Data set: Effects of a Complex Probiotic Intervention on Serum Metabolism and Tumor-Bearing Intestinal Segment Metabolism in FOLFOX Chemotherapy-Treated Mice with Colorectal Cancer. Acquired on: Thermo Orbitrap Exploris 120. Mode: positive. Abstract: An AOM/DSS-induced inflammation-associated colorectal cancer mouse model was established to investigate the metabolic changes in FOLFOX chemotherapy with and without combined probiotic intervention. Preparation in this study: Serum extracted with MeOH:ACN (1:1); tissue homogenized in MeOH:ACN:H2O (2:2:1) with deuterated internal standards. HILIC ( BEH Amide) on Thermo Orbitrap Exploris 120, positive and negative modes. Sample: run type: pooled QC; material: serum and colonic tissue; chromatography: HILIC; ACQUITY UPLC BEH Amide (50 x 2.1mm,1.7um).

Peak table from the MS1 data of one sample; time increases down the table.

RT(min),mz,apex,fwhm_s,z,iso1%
0.72,97.076,5.7e5,29,-,-
0.72,704.211,5.7e5,9,1,43
0.72,826.596,5.5e5,9,1,63
0.72,800.581,5.1e5,7,1,54
0.72,511.303,4.7e5,13,-,-
0.72,777.233,4.3e5,11,-,-
0.72,242.113,4.2e5,5,-,-
0.72,170.081,3.9e5,9,-,-
0.72,381.188,3.1e5,5,-,-
0.72,548.334,2.7e5,17,-,-
0.72,381.263,2.6e5,7,-,-
0.72,163.042,2.4e5,4,-,-
0.73,554.175,7.7e5,10,1,48
0.73,270.315,7.0e5,7,-,-
0.73,275.277,4.2e5,19,-,-
0.73,187.225,3.8e5,19,-,-
0.73,744.497,3.6e5,9,-,-
0.73,320.145,3.0e5,6,-,-
0.73,299.080,2.9e5,5,-,-
0.74,207.097,3.0e6,5,-,-
0.74,226.180,2.6e6,4,1,14
0.74,244.190,1.7e6,3,-,-
0.74,628.195,1.1e6,11,1,54
0.74,75.100,7.2e5,31,-,-
0.74,184.133,5.3e5,31,-,-
0.74,112.058,4.8e5,25,-,-
0.74,99.092,4.7e5,22,-,-
0.74,529.529,4.2e5,5,-,-
0.74,610.184,3.7e5,11,1,58
0.74,421.258,3.3e5,11,-,-
0.74,750.599,3.2e5,9,-,-
0.74,850.252,3.0e5,9,1,77
0.74,167.093,3.0e5,7,-,-
0.74,660.512,2.8e5,9,-,-
0.74,452.221,2.7e5,7,-,-
0.74,868.643,2.6e5,7,-,-
0.74,140.082,2.6e5,6,-,-
0.74,86.096,2.5e5,27,-,-
0.75,108.055,2.9e6,24,1,5
0.75,251.077,1.6e6,5,-,-
0.75,337.237,1.1e6,7,1,21
0.75,702.213,1.0e6,9,1,56
0.75,212.118,8.4e5,5,-,-
0.75,500.304,5.8e5,10,1,40
0.75,776.232,5.6e5,9,-,-
0.75,159.076,5.2e5,5,-,-
0.75,802.593,5.1e5,10,1,48
0.75,372.274,4.8e5,10,-,-
0.75,175.086,4.4e5,23,-,-
0.75,811.666,4.1e5,8,-,-
0.75,509.287,4.0e5,8,-,-
0.75,125.071,3.8e5,29,-,-
0.75,729.594,3.7e5,15,-,-
0.75,760.545,3.7e5,3,-,-
0.75,778.232,3.6e5,9,1,57
0.75,120.065,3.2e5,10,-,-
0.75,814.561,3.2e5,9,-,-
0.75,684.203,3.1e5,15,-,-
0.75,189.087,3.0e5,6,-,-
0.75,316.320,2.4e5,5,-,-
0.77,186.221,2.7e6,19,-,-
0.77,274.274,2.3e6,18,-,-
0.77,177.087,2.0e6,4,-,-
0.77,217.118,1.7e6,5,-,-
0.77,400.305,1.2e6,7,1,25
0.77,187.107,5.6e5,7,-,-
0.77,774.560,4.9e5,9,1,57
0.77,401.261,4.1e5,10,-,-
0.77,813.680,3.4e5,10,-,-
0.77,430.404,3.3e5,7,-,-
0.77,331.197,3.1e5,7,-,-
0.77,631.194,2.6e5,9,-,-
0.77,312.217,2.5e5,5,-,-
0.78,320.294,3.4e6,7,1,21
0.78,110.071,7.3e5,26,-,-
0.78,448.342,6.3e5,11,1,30
0.78,517.330,5.7e5,10,-,-
0.78,248.114,3.9e5,5,-,-
0.78,116.070,3.5e5,39,-,-
0.79,166.050,9.2e5,8,-,-
0.79,169.076,7.7e5,23,-,-
0.79,428.373,7.2e5,13,1,32
0.79,426.358,6.0e5,15,-,-
0.79,398.290,5.2e5,7,-,-
0.79,167.081,4.0e5,25,-,-
0.79,545.271,3.0e5,8,-,-
0.79,497.279,2.8e5,11,-,-
0.79,460.269,2.5e5,10,-,-
0.79,546.356,2.4e5,16,-,-
0.79,443.272,2.3e5,7,-,-
0.80,242.284,1.9e6,7,1,21
0.80,232.129,1.7e6,5,-,-
0.80,173.071,1.6e6,25,-,-
0.80,281.095,1.2e6,12,1,16
0.80,214.118,1.0e6,4,-,-
0.80,282.119,8.3e5,5,-,-
0.80,346.331,7.1e5,4,-,-
0.80,215.102,6.2e5,5,-,-
0.80,88.076,4.2e5,25,-,-
0.80,444.332,3.8e5,6,-,-
